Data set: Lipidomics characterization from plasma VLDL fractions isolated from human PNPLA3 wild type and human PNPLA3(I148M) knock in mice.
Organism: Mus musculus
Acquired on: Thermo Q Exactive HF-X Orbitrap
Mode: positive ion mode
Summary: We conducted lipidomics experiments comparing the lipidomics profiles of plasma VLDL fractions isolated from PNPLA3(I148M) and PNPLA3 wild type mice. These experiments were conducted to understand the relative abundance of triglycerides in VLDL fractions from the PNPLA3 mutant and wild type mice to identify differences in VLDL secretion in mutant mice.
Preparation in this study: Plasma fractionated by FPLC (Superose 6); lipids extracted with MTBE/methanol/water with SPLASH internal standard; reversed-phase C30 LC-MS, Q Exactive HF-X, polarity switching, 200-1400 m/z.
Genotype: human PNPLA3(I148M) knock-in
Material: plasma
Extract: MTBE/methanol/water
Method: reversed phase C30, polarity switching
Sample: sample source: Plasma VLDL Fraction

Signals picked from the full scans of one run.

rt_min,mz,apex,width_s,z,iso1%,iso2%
23.46,533.541,1.7e5,40,-,-,-
23.46,361.233,1.3e5,10,-,-,-
23.47,993.068,1.8e5,33,-,-,-
23.47,323.183,1.8e5,22,-,-,-
23.47,549.538,1.6e5,43,-,-,-
23.47,327.301,1.3e5,12,-,-,-
23.47,875.756,1.3e5,5,-,-,-
23.49,272.186,1.7e5,68,-,-,-
23.49,740.702,1.7e5,20,-,-,-
23.49,466.376,1.6e5,22,-,-,-
23.49,257.136,1.6e5,18,-,-,-
23.49,476.307,1.4e5,10,-,-,-
23.49,706.642,1.2e5,11,-,-,-
23.49,962.911,1.2e5,4,-,-,-
23.50,830.710,1.6e5,38,-,-,-
23.50,252.181,1.5e5,7,-,-,-
23.50,757.694,1.5e5,4,-,-,-
23.50,381.341,1.4e5,28,-,-,-
23.52,392.313,4.2e5,145,-,-,-
23.52,1126.121,1.7e5,31,1,90,-
23.52,218.108,1.4e5,14,-,-,-
23.53,283.187,1.8e5,23,-,-,-
23.53,378.321,1.6e5,4,-,-,-
23.53,365.155,1.5e5,13,-,-,-
23.53,1043.030,1.5e5,28,-,-,-
23.53,730.656,1.4e5,10,-,-,-
23.53,295.176,1.4e5,7,-,-,-
23.53,549.482,1.2e5,7,-,-,-
23.55,432.281,1.8e5,60,-,-,-
23.55,669.629,1.5e5,13,-,-,-
23.56,327.178,2.3e5,49,-,-,-
23.56,267.157,2.1e5,162,-,-,-
23.56,638.628,1.6e5,39,-,-,-
23.56,965.037,1.5e5,6,-,-,-
23.56,252.109,1.4e5,12,-,-,-
23.56,689.644,1.4e5,8,-,-,-
23.56,269.123,1.1e5,10,-,-,-
23.58,765.720,1.8e5,59,-,-,-
23.59,278.269,2.0e5,27,-,-,-
23.59,294.228,1.2e5,6,-,-,-
23.61,946.919,2.4e5,6,1,83,-
23.61,430.364,1.7e5,7,-,-,-
23.61,291.254,1.6e5,51,-,-,-
23.61,494.477,1.3e5,7,-,-,-
23.61,447.345,1.3e5,8,-,-,-
23.62,766.717,2.5e5,146,-,-,-
23.62,301.126,1.8e5,51,-,-,-
23.62,293.172,1.6e5,21,-,-,-
23.62,339.214,1.4e5,4,-,-,-
23.62,203.150,1.3e5,11,-,-,-
23.63,212.159,1.7e5,39,-,-,-
23.63,310.112,1.5e5,14,-,-,-
23.65,440.314,1.4e5,8,-,-,-
23.65,552.244,1.3e5,11,-,-,-
23.66,1042.028,1.9e5,19,-,-,-
23.66,453.398,1.8e5,58,-,-,-
23.66,757.694,1.5e5,5,-,-,-
23.66,256.227,1.1e5,4,-,-,-
23.68,278.269,1.8e5,14,-,-,-
23.68,224.776,1.7e5,26,-,-,-
23.68,264.181,1.6e5,41,-,-,-
23.68,341.193,1.3e5,18,-,-,-
23.68,233.101,1.3e5,10,-,-,-
23.68,375.307,1.2e5,13,-,-,-
23.69,201.123,1.1e5,8,-,-,-
23.71,1127.125,1.8e5,7,-,-,-
23.71,224.150,1.6e5,25,-,-,-
23.71,339.214,1.6e5,8,-,-,-
23.71,420.332,1.3e5,4,-,-,-
23.71,245.136,1.3e5,12,-,-,-
23.71,446.342,1.2e5,4,-,-,-
23.71,204.134,1.2e5,6,-,-,-
23.72,365.192,1.9e5,61,-,-,-
23.72,277.202,1.8e5,32,-,-,-
23.72,275.147,1.6e5,6,-,-,-
23.72,419.315,1.6e5,7,-,-,-
23.72,228.146,1.4e5,8,-,-,-
23.72,322.272,1.4e5,8,-,-,-
23.74,920.902,3.4e5,10,1,58,-
23.74,240.153,1.6e5,31,-,-,-
23.74,743.678,1.5e5,17,-,-,-
23.74,430.364,1.4e5,3,-,-,-
23.74,238.191,1.3e5,5,-,-,-
23.74,295.151,1.3e5,18,-,-,-
23.74,286.134,1.3e5,9,-,-,-
23.74,369.261,1.2e5,5,-,-,-
23.75,249.133,1.7e5,17,-,-,-
23.77,390.298,2.9e5,146,-,-,-
23.77,547.289,1.9e5,42,-,-,-
23.77,791.690,1.5e5,7,-,-,-
23.77,267.207,1.4e5,7,-,-,-
23.78,475.393,1.7e5,43,-,-,-
23.78,281.234,1.6e5,10,-,-,-
23.79,207.149,1.8e5,43,-,-,-
23.79,341.194,1.7e5,17,-,-,-
23.79,297.192,1.5e5,9,-,-,-
23.79,476.307,1.2e5,5,-,-,-
23.81,232.165,1.6e5,39,-,-,-
23.81,245.161,1.6e5,8,-,-,-
23.81,361.034,1.3e5,5,-,-,-
